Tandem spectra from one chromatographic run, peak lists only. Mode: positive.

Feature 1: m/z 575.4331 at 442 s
very strong: 155.0736; 207.1168; 212.1593; 228.9820; 290.2266; 302.9413; 319.1556; 349.2310; 426.3037; 499.2412

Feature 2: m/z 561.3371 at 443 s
very strong: 195.0022
strong: 367.3150
medium: 123.0787; 220.9274; 269.0517; 279.1201; 284.0056; 339.2411; 368.3212; 501.3343

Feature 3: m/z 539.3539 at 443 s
very strong: 367.3187
strong: 135.1142; 368.3309
medium: 107.9678; 109.1019; 181.0264; 207.2088; 249.1115; 349.2027; 392.2309

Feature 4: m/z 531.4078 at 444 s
very strong: 107.0660; 121.0645; 188.1481; 266.8950; 375.8671; 391.2737; 421.2899; 469.3489; 510.2724; 529.3945

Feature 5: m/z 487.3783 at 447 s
very strong: 131.0867; 251.0903; 361.1505; 369.2015; 375.1485; 389.2870; 393.1485; 403.2895; 404.8033; 448.2368

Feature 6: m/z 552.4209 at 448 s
very strong: 184.0755
strong: 104.1058; 255.1369
medium: 105.1040; 149.0221; 186.0786; 252.1480; 295.1461; 440.3259; 443.8282

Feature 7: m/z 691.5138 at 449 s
very strong: 357.2357
strong: 358.2435
medium: 153.0236; 243.1977; 271.1317; 303.1876; 355.1744; 357.1462; 362.8593; 489.2032

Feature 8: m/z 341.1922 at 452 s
very strong: 110.9724; 124.9915; 132.9934; 163.0413; 165.0219; 169.1054; 191.0391; 218.0527; 223.0594; 249.1210

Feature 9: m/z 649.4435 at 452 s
very strong: 347.1939
strong: 575.3124
medium: 125.0605; 289.1873; 345.1630; 348.2007; 349.2009; 534.1562; 557.2988; 609.3528

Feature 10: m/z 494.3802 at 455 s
very strong: 322.3473
strong: 128.9628; 323.3551; 340.3596; 341.3638; 378.0573; 477.3437
medium: 252.2747; 267.1677; 403.2598

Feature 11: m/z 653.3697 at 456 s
very strong: 575.3145; 576.3132; 593.3270; 609.3572; 635.3362
strong: 184.0694; 335.1663; 370.0636; 575.4037; 636.3373

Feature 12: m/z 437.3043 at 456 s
very strong: 403.2834
strong: 237.0425; 349.1987; 385.2672
medium: 149.0225; 205.1171; 222.0825; 300.8705; 309.1773; 350.2078

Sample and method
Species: Acropora yongei
Instrument: maXis
This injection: method: C18 UPLC, positive ESI, maXis Q-TOF; extract: 70% methanol; material: coral tissue extract
Dataset: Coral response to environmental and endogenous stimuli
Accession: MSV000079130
